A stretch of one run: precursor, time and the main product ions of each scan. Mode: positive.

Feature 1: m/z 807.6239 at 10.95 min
199.170 9
227.202 97
228.206 16
255.234 100
256.236 18
283.265 9

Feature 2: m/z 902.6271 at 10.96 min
117.090 1
175.135 1
899.644 5
900.649 3
902.627 100

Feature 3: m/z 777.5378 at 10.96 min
199.170 5
227.202 94
228.206 10
255.234 100
256.237 11
777.538 62

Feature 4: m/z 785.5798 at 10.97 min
785.580 100
785.956 1

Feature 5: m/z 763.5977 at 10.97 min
199.171 7
227.202 97
228.205 16
255.234 100
256.237 17
283.265 8

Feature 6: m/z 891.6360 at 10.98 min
81.032 14
115.076 14
117.091 100
175.134 86
186.125 27
215.146 16
233.176 48
291.217 16
313.200 17
889.629 15

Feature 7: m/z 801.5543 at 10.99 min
171.137 1
199.171 1
227.202 5
255.233 5
283.265 1
311.297 1
798.545 1
799.552 5
800.052 4
801.554 100

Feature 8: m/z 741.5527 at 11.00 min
741.553 100

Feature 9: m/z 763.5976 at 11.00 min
199.170 8
227.202 98
228.205 16
255.233 100
256.237 19
283.265 9

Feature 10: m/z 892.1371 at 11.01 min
81.031 17
115.076 20
117.092 100
175.133 73
186.124 34
233.175 48
291.219 16
313.200 12
371.243 13
389.251 14

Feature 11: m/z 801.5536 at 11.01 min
73.066 1
117.091 1
227.203 1
311.296 2
741.550 2
798.543 1
798.619 2
799.556 8
800.048 7
801.553 100

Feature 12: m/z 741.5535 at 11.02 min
741.554 100
741.918 1
742.012 1

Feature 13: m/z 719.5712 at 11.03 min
199.170 7
227.202 100
228.206 16
255.234 99
256.237 18
283.265 8

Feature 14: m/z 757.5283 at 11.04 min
117.092 2
227.202 7
255.234 7
311.296 2
754.514 6
754.585 1
755.015 4
755.511 3
756.022 2
757.527 100

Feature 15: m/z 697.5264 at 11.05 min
697.526 100

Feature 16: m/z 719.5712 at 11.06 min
173.154 4
199.170 8
227.202 99
228.205 17
255.234 100
256.237 17
283.266 9

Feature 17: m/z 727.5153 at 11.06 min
173.154 1
724.486 1
724.549 1
725.529 2
725.990 1
727.514 100

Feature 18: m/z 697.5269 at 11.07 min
697.527 100

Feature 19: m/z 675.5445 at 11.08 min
199.170 8
227.202 97
228.205 16
255.234 100
256.237 20
283.265 8

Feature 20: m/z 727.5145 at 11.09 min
147.120 1
173.158 1
253.195 1
724.488 1
724.544 1
725.551 4
727.514 100

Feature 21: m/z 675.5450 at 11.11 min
171.140 6
199.170 7
227.202 98
228.205 15
255.233 100
256.236 23
283.266 10
311.295 7

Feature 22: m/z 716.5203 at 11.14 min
115.112 52
117.091 23
173.154 100
231.196 19
371.244 16
414.303 33
415.306 15
429.282 19
713.505 71
714.503 24

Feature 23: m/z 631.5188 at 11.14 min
199.170 7
227.202 100
228.205 16
255.233 98
256.237 20
283.266 11
628.762 12
629.097 11
629.430 10

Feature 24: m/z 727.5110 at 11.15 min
173.153 1
255.211 1
723.543 2
724.545 8
725.551 4
727.511 100

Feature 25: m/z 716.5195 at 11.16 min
115.112 57
117.091 21
173.154 100
231.199 21
369.265 14
371.241 13
414.302 24
429.284 19
713.510 32
714.549 13

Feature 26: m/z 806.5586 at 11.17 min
157.125 1
685.549 1
727.510 1
745.562 1
746.573 1
803.531 1
803.601 2
804.595 1
805.053 1
806.559 100

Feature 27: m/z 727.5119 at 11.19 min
173.154 1
255.214 1
723.541 1
724.545 6
725.552 3
727.511 100

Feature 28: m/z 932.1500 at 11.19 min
117.092 1
175.133 1
233.177 1
929.624 1
930.132 1
930.640 8
932.149 100

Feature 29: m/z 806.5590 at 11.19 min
157.123 1
727.504 1
745.560 1
746.570 1
802.592 1
803.604 2
804.602 1
806.558 100

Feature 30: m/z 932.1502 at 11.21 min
117.092 1
175.134 1
929.631 1
930.129 1
930.637 7
932.151 100

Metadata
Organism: Homo sapiens
Mass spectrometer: maXis
Study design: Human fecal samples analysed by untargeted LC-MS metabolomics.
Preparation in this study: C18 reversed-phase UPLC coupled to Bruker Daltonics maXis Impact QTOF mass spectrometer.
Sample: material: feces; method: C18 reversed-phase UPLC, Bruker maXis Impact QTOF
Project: ONR - Human- QTOF
